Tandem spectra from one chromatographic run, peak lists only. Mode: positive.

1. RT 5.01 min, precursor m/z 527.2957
467.273 : 30, 468.275 : 9, 469.279 : 2, 527.296 : 100

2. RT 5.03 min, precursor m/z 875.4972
339.185 : 7, 369.194 : 4, 371.173 : 3, 503.237 : 9, 504.240 : 3, 527.296 : 48, 528.301 : 16, 529.298 : 4, 541.279 : 8, 542.281 : 6, 559.286 : 10, 560.287 : 4, 631.324 : 16, 632.330 : 7, 633.335 : 3, 699.387 : 2, 815.474 : 3, 857.489 : 15, 858.491 : 10, 859.495 : 2, 873.485 : 4, 875.495 : 100

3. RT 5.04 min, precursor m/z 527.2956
467.273 : 30, 468.276 : 9, 469.278 : 1, 527.296 : 100

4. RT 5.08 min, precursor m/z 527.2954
285.229 : 1, 327.218 : 1, 467.273 : 33, 468.273 : 9, 469.285 : 1, 525.281 : 1, 527.296 : 100

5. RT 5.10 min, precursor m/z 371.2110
84.996 : 5, 121.069 : 1, 133.074 : 2, 135.052 : 1, 143.060 : 1, 144.082 : 1, 145.042 : 1, 155.058 : 1, 175.052 : 1, 175.090 : 2, 193.099 : 2, 203.048 : 3, 211.045 : 1, 237.104 : 1, 253.181 : 1, 277.131 : 2, 311.184 : 2, 313.229 : 1, 355.176 : 2, 358.171 : 1, 369.194 : 21, 371.211 : 100

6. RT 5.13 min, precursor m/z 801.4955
339.184 : 1, 454.295 : 1, 467.270 : 1, 483.268 : 2, 485.285 : 18, 486.288 : 6, 487.285 : 1, 757.504 : 1, 783.485 : 1, 798.482 : 1, 799.477 : 5, 801.495 : 100

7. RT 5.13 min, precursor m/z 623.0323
289.931 : 4, 291.926 : 4, 331.944 : 8, 351.951 : 8, 353.945 : 4, 393.964 : 18, 413.971 : 11, 415.967 : 11, 455.983 : 15, 457.979 : 4, 475.990 : 16, 477.987 : 29, 540.005 : 80, 541.007 : 9, 558.015 : 25, 623.032 : 100

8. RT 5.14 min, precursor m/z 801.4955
339.185 : 2, 483.267 : 1, 485.285 : 19, 486.287 : 6, 487.293 : 1, 757.505 : 1, 783.486 : 1, 799.479 : 3, 801.495 : 100

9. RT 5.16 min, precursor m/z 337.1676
84.926 : 2, 119.057 : 2, 121.037 : 3, 133.076 : 2, 145.077 : 2, 147.095 : 2, 149.071 : 2, 151.052 : 2, 155.060 : 2, 159.093 : 2, 169.082 : 2, 173.110 : 2, 175.090 : 2, 200.132 : 2, 209.121 : 1, 214.899 : 2, 227.041 : 2, 232.913 : 3, 233.039 : 2, 249.166 : 1, 335.210 : 2, 337.167 : 100

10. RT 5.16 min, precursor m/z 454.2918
94.007 : 7, 107.015 : 5, 140.041 : 5, 152.042 : 7, 157.080 : 5, 161.111 : 4, 178.110 : 9, 191.120 : 5, 193.101 : 4, 290.247 : 4, 305.230 : 4, 319.250 : 4, 320.209 : 4, 333.168 : 4, 337.165 : 4, 374.297 : 10, 390.290 : 100, 391.294 : 41, 392.303 : 8, 439.266 : 6, 451.291 : 6, 454.291 : 73

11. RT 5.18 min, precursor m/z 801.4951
339.184 : 1, 467.272 : 1, 483.270 : 1, 485.284 : 26, 486.287 : 8, 487.289 : 1, 783.479 : 1, 799.480 : 4, 801.494 : 100

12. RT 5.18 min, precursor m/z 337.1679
79.020 : 14, 83.051 : 10, 93.038 : 21, 105.042 : 12, 107.055 : 15, 109.071 : 10, 117.041 : 14, 119.058 : 21, 121.072 : 22, 123.052 : 13, 131.059 : 24, 133.073 : 17, 143.059 : 11, 147.091 : 11, 155.059 : 13, 159.092 : 20, 171.095 : 16, 182.083 : 12, 185.109 : 10, 214.900 : 19, 232.911 : 10, 337.167 : 100

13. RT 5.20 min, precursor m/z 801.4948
339.184 : 2, 467.273 : 3, 468.283 : 3, 483.268 : 2, 485.284 : 39, 486.288 : 12, 487.290 : 2, 783.484 : 2, 784.487 : 1, 799.478 : 7, 801.495 : 100

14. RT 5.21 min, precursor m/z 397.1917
95.053 : 2, 105.039 : 3, 107.055 : 2, 109.070 : 2, 115.056 : 2, 119.057 : 3, 121.071 : 3, 131.060 : 3, 135.089 : 2, 145.077 : 2, 187.093 : 2, 187.126 : 2, 195.097 : 2, 215.042 : 2, 242.112 : 2, 268.180 : 3, 269.176 : 2, 337.167 : 27, 338.170 : 4, 339.182 : 13, 355.173 : 5, 397.192 : 100

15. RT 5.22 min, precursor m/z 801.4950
339.183 : 3, 467.272 : 4, 468.279 : 4, 483.269 : 2, 485.284 : 56, 486.288 : 18, 487.291 : 3, 783.486 : 4, 784.487 : 2, 799.478 : 6, 801.494 : 100

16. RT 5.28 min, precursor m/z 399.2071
91.021 : 1, 95.053 : 1, 107.055 : 1, 115.927 : 1, 119.059 : 2, 131.059 : 1, 133.075 : 1, 135.055 : 2, 135.088 : 1, 145.077 : 1, 151.051 : 1, 155.057 : 1, 157.079 : 1, 185.115 : 1, 195.099 : 1, 337.167 : 8, 338.172 : 1, 339.183 : 4, 340.189 : 1, 341.201 : 3, 397.192 : 2, 399.207 : 100

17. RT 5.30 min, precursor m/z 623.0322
269.924 : 4, 289.931 : 5, 331.944 : 9, 351.952 : 6, 393.963 : 16, 413.970 : 10, 415.968 : 8, 455.983 : 16, 457.979 : 4, 475.990 : 14, 477.986 : 27, 540.004 : 72, 541.008 : 9, 558.015 : 22, 623.032 : 100

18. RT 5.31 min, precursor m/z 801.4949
339.183 : 2, 483.269 : 1, 485.284 : 20, 486.288 : 6, 487.291 : 1, 799.480 : 1, 801.495 : 100

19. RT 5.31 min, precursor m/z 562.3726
104.076 : 61, 105.080 : 3, 132.075 : 24, 133.078 : 2, 178.086 : 8, 252.128 : 2, 562.373 : 100

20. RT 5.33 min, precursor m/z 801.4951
339.185 : 2, 483.267 : 1, 485.285 : 27, 486.288 : 9, 487.292 : 2, 783.483 : 1, 799.477 : 2, 801.495 : 100

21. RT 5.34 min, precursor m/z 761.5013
135.091 : 8, 137.033 : 5, 153.104 : 9, 175.054 : 24, 259.156 : 8, 381.197 : 6, 383.211 : 13, 385.227 : 9, 397.191 : 7, 398.197 : 7, 399.207 : 100, 400.211 : 40, 401.216 : 10, 415.220 : 5, 433.231 : 12, 449.302 : 5, 451.242 : 6, 689.457 : 8, 707.470 : 9, 708.472 : 6, 725.480 : 8, 726.480 : 5

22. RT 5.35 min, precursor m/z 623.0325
289.932 : 5, 329.949 : 4, 331.944 : 8, 351.951 : 5, 393.964 : 15, 413.973 : 10, 415.967 : 10, 455.983 : 13, 457.980 : 4, 475.991 : 15, 477.986 : 31, 478.984 : 4, 540.005 : 74, 541.006 : 10, 558.016 : 23, 623.032 : 100

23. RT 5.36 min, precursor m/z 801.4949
339.184 : 2, 485.285 : 29, 486.288 : 9, 487.291 : 1, 783.485 : 1, 799.481 : 1, 801.495 : 100

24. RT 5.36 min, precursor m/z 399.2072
337.167 : 1, 339.184 : 26, 340.187 : 5, 341.188 : 1, 397.192 : 2, 399.207 : 100

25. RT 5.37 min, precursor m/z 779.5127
175.054 : 6, 339.184 : 4, 399.207 : 100, 400.211 : 90, 401.214 : 17

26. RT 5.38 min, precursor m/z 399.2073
339.183 : 25, 340.187 : 5, 357.197 : 1, 399.207 : 100

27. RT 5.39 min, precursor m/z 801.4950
339.183 : 2, 468.280 : 1, 485.284 : 30, 486.288 : 9, 487.291 : 2, 783.485 : 3, 784.487 : 1, 801.495 : 100

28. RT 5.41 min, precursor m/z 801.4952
339.184 : 2, 467.274 : 1, 468.281 : 2, 485.284 : 40, 486.288 : 12, 487.290 : 2, 783.484 : 4, 784.489 : 2, 801.495 : 100

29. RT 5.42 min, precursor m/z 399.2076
95.053 : 2, 105.040 : 1, 119.060 : 1, 121.072 : 2, 145.074 : 2, 159.092 : 1, 336.318 : 2, 337.166 : 1, 338.170 : 1, 339.182 : 29, 340.186 : 5, 341.192 : 4, 355.182 : 1, 397.194 : 2, 399.207 : 100

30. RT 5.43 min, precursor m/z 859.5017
339.185 : 3, 340.185 : 1, 365.193 : 4, 366.196 : 1, 483.262 : 2, 485.288 : 1, 527.299 : 2, 528.306 : 6, 529.310 : 2, 541.278 : 2, 543.290 : 26, 544.295 : 8, 545.296 : 2, 799.461 : 3, 800.465 : 1, 801.494 : 3, 802.494 : 2, 817.460 : 11, 818.464 : 5, 841.489 : 1, 857.485 : 8, 859.501 : 100

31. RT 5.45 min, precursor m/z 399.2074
84.925 : 2, 109.031 : 2, 109.072 : 2, 121.072 : 2, 133.074 : 4, 135.093 : 2, 143.060 : 3, 159.093 : 2, 161.071 : 2, 175.127 : 2, 207.126 : 1, 211.130 : 2, 213.144 : 2, 253.180 : 2, 337.169 : 5, 338.168 : 1, 339.183 : 32, 340.184 : 5, 341.196 : 2, 357.197 : 1, 397.190 : 4, 399.207 : 100

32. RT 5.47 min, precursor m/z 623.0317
289.930 : 5, 331.944 : 9, 351.951 : 6, 393.964 : 15, 413.971 : 9, 415.967 : 10, 455.983 : 15, 457.978 : 5, 475.991 : 16, 477.985 : 25, 540.005 : 76, 541.006 : 10, 558.015 : 23, 623.032 : 100

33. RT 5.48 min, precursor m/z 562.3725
104.076 : 69, 105.079 : 3, 132.075 : 19, 133.076 : 3, 252.125 : 2, 409.227 : 3, 562.372 : 100

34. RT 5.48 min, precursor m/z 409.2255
105.038 : 17, 107.055 : 22, 133.073 : 23, 135.089 : 19, 147.091 : 17, 174.079 : 15, 175.054 : 21, 183.082 : 16, 211.076 : 45, 224.098 : 17, 233.101 : 65, 242.109 : 100, 251.117 : 37, 260.123 : 21, 262.125 : 28, 329.169 : 19, 333.126 : 15, 347.182 : 32, 349.197 : 15, 351.182 : 15, 365.191 : 24, 389.259 : 25

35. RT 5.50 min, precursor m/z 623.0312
269.922 : 4, 289.928 : 4, 331.944 : 9, 351.951 : 5, 353.947 : 3, 393.964 : 15, 413.974 : 9, 415.967 : 10, 455.983 : 14, 457.978 : 5, 475.992 : 16, 477.986 : 30, 540.004 : 78, 541.007 : 10, 558.016 : 26, 623.032 : 100

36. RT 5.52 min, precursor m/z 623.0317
287.935 : 4, 289.930 : 5, 290.914 : 4, 331.943 : 9, 351.950 : 7, 353.947 : 4, 393.963 : 18, 413.971 : 12, 415.966 : 12, 455.982 : 15, 457.980 : 6, 475.989 : 17, 477.985 : 30, 478.985 : 4, 540.004 : 78, 541.005 : 7, 558.016 : 26, 623.032 : 100

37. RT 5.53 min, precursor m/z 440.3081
135.090 : 8, 136.048 : 13, 154.989 : 7, 212.065 : 10, 220.150 : 9, 241.104 : 7, 242.109 : 9, 251.115 : 7, 266.270 : 100, 267.275 : 23, 284.281 : 21, 285.287 : 9, 347.178 : 8, 374.297 : 70, 375.298 : 14, 376.307 : 8, 381.195 : 23, 382.203 : 9, 383.213 : 13, 399.212 : 6, 420.287 : 6, 438.295 : 42

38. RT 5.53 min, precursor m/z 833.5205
105.040 : 1, 107.056 : 1, 121.072 : 1, 133.074 : 1, 135.089 : 2, 147.088 : 1, 149.107 : 1, 175.054 : 1, 189.141 : 1, 199.127 : 1, 215.161 : 2, 217.173 : 1, 371.210 : 6, 372.210 : 1, 449.232 : 1, 465.223 : 1, 485.284 : 28, 486.286 : 10, 487.292 : 2, 830.500 : 2, 831.501 : 11, 833.521 : 100

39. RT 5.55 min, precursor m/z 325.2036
119.056 : 5, 121.032 : 4, 121.072 : 5, 143.059 : 5, 159.094 : 5, 170.085 : 4, 180.078 : 9, 189.081 : 16, 229.090 : 4, 240.099 : 4, 241.094 : 10, 242.079 : 9, 248.109 : 8, 249.084 : 8, 255.094 : 9, 257.086 : 7, 271.119 : 6, 282.300 : 6, 294.114 : 12, 301.124 : 6, 323.188 : 7, 325.202 : 100

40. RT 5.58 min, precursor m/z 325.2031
105.039 : 4, 137.033 : 6, 171.071 : 6, 180.077 : 14, 189.083 : 14, 213.073 : 4, 227.085 : 4, 229.086 : 6, 233.082 : 4, 240.091 : 4, 241.098 : 12, 243.085 : 7, 248.109 : 11, 249.087 : 7, 255.094 : 6, 257.085 : 6, 264.098 : 5, 271.113 : 5, 294.116 : 11, 301.122 : 4, 322.698 : 4, 325.203 : 100

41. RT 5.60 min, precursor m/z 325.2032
81.036 : 4, 105.041 : 5, 119.059 : 4, 121.073 : 3, 133.074 : 3, 171.070 : 6, 171.093 : 3, 180.077 : 13, 181.078 : 3, 189.083 : 9, 241.093 : 6, 243.088 : 3, 248.108 : 4, 249.088 : 4, 255.096 : 4, 271.111 : 3, 287.120 : 3, 294.116 : 5, 301.125 : 4, 322.697 : 3, 323.194 : 3, 325.203 : 100

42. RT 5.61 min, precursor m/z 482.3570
86.063 : 13, 104.076 : 100, 105.080 : 5, 124.972 : 26, 166.041 : 5, 180.078 : 7, 184.053 : 86, 185.055 : 6, 189.082 : 7, 322.194 : 3, 341.171 : 4, 359.181 : 6, 482.356 : 50

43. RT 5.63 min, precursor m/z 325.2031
81.035 : 6, 105.040 : 9, 107.055 : 4, 117.042 : 5, 129.041 : 5, 131.059 : 12, 145.075 : 5, 147.091 : 4, 154.042 : 5, 157.075 : 4, 159.094 : 7, 171.069 : 6, 180.078 : 13, 189.082 : 10, 229.092 : 5, 243.082 : 7, 247.092 : 5, 269.213 : 4, 294.117 : 5, 322.693 : 6, 323.190 : 5, 325.203 : 100

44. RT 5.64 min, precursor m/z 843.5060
370.262 : 3, 434.265 : 40, 435.268 : 10, 436.265 : 2, 527.297 : 10, 528.300 : 4, 783.485 : 2, 815.475 : 1, 829.492 : 2, 841.488 : 3, 843.506 : 100

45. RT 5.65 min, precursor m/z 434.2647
130.003 : 5, 144.055 : 4, 152.043 : 4, 161.072 : 2, 166.061 : 13, 167.062 : 2, 179.121 : 2, 234.130 : 23, 235.134 : 4, 302.196 : 7, 303.201 : 2, 354.268 : 2, 370.264 : 43, 371.266 : 12, 372.272 : 2, 419.240 : 4, 434.264 : 100

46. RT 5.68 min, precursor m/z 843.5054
339.182 : 1, 467.271 : 1, 509.283 : 1, 510.288 : 1, 525.279 : 1, 527.296 : 14, 528.300 : 6, 529.305 : 1, 783.479 : 2, 784.487 : 1, 799.517 : 1, 825.495 : 1, 826.496 : 1, 829.490 : 1, 841.489 : 3, 843.506 : 100

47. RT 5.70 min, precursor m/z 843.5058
339.184 : 1, 467.272 : 1, 510.290 : 1, 527.296 : 18, 528.299 : 6, 529.302 : 1, 783.483 : 2, 784.488 : 1, 799.517 : 1, 825.497 : 1, 841.493 : 2, 843.506 : 100

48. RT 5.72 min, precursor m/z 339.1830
91.022 : 5, 97.932 : 5, 104.973 : 5, 105.039 : 10, 109.070 : 6, 119.057 : 11, 121.037 : 5, 121.070 : 5, 133.073 : 5, 144.068 : 5, 145.075 : 8, 157.075 : 5, 169.079 : 7, 185.110 : 6, 189.141 : 5, 197.119 : 5, 203.038 : 6, 225.112 : 16, 281.178 : 6, 285.134 : 5, 296.320 : 7, 339.183 : 100

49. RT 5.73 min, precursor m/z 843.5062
339.184 : 1, 467.273 : 2, 468.276 : 1, 527.297 : 19, 528.300 : 6, 529.302 : 1, 783.485 : 1, 784.490 : 1, 841.490 : 1, 843.506 : 100

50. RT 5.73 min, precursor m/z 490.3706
104.076 : 68, 105.080 : 4, 132.075 : 24, 490.370 : 100

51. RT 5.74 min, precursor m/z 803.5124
121.073 : 31, 135.090 : 80, 137.034 : 58, 147.092 : 46, 159.093 : 27, 175.053 : 98, 175.126 : 29, 189.071 : 29, 217.177 : 43, 259.155 : 39, 391.218 : 52, 391.255 : 36, 409.267 : 55, 419.217 : 35, 433.232 : 48, 451.243 : 65, 485.283 : 29, 689.458 : 33, 707.471 : 47, 708.473 : 28, 800.481 : 29, 801.493 : 100

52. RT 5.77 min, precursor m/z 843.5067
339.183 : 1, 467.273 : 2, 509.287 : 1, 527.296 : 22, 528.299 : 7, 529.304 : 1, 783.483 : 1, 825.498 : 1, 841.490 : 2, 843.507 : 100

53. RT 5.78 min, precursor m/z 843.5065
339.183 : 2, 467.273 : 2, 509.284 : 2, 510.293 : 2, 527.296 : 34, 528.299 : 12, 529.304 : 2, 783.486 : 1, 825.495 : 2, 841.489 : 2, 843.506 : 100

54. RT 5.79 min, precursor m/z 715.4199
355.178 : 3, 355.215 : 4, 357.195 : 100, 358.198 : 23, 359.205 : 3, 381.197 : 7, 399.208 : 11, 655.394 : 5, 713.405 : 3, 715.420 : 46

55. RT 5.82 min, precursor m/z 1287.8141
655.397 : 100, 656.401 : 42, 657.407 : 10

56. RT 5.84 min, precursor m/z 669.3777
325.201 : 5, 339.183 : 21, 340.188 : 4, 353.164 : 100, 354.168 : 24, 355.177 : 7, 369.197 : 6, 653.382 : 3, 669.379 : 99

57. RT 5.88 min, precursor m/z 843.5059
339.184 : 2, 467.274 : 2, 527.296 : 20, 528.299 : 7, 529.302 : 1, 783.485 : 1, 841.487 : 1, 843.506 : 100

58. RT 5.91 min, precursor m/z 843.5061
339.183 : 2, 467.274 : 2, 527.296 : 29, 528.300 : 10, 529.303 : 2, 783.485 : 1, 825.496 : 1, 843.506 : 100

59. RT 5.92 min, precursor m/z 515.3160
104.077 : 13, 105.041 : 1, 130.972 : 1, 132.074 : 5, 146.957 : 1, 185.025 : 1, 214.150 : 1, 235.051 : 1, 252.129 : 1, 325.205 : 1, 339.168 : 1, 351.166 : 1, 351.666 : 1, 419.191 : 1, 419.692 : 1, 454.294 : 1, 455.307 : 1, 457.266 : 2, 458.265 : 2, 512.338 : 1, 513.362 : 1, 515.317 : 100

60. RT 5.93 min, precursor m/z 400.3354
79.020 : 4, 81.034 : 4, 84.995 : 100, 85.997 : 6, 91.021 : 3, 93.038 : 8, 119.059 : 4, 130.975 : 4, 135.090 : 4, 144.077 : 19, 161.114 : 4, 175.055 : 8, 177.069 : 3, 183.084 : 4, 239.221 : 8, 251.119 : 4, 271.126 : 3, 330.168 : 4, 341.201 : 4, 341.260 : 18, 398.262 : 13, 400.336 : 82

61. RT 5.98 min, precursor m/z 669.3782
175.086 : 4, 184.049 : 4, 291.186 : 4, 339.183 : 22, 353.164 : 92, 354.169 : 20, 355.179 : 14, 369.197 : 4, 383.216 : 4, 517.188 : 4, 518.185 : 4, 519.184 : 6, 520.172 : 6, 521.174 : 5, 522.180 : 6, 536.193 : 5, 549.170 : 9, 551.185 : 5, 653.380 : 8, 654.385 : 5, 667.375 : 5, 669.379 : 100

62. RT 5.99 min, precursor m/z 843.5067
339.184 : 1, 467.273 : 2, 510.291 : 2, 527.296 : 34, 528.300 : 11, 529.303 : 2, 783.485 : 1, 825.496 : 3, 826.499 : 2, 843.507 : 100

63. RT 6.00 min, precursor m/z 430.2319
107.056 : 12, 121.073 : 12, 133.074 : 16, 135.091 : 27, 137.034 : 23, 147.092 : 13, 175.053 : 23, 233.103 : 49, 242.109 : 100, 251.113 : 19, 311.154 : 15, 329.169 : 38, 331.185 : 15, 347.180 : 40, 355.151 : 18, 373.161 : 17, 382.209 : 15, 391.175 : 26, 391.213 : 33, 391.715 : 21, 400.218 : 31, 400.720 : 19

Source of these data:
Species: Sarcophyton glaucum
MS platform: maXis
Study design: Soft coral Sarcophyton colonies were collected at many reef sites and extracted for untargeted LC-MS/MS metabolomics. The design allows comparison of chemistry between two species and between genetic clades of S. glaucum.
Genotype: clade F
Extract: dichloromethane-methanol (1:1)
Material: soft coral tissue, dried
Latitude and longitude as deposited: 7.27 N, 134.53 E
Method: C18 reverse phase, ESI positive, maXis
Project: Sarcophyton coral samples from Palau
Tags: coral
Accession: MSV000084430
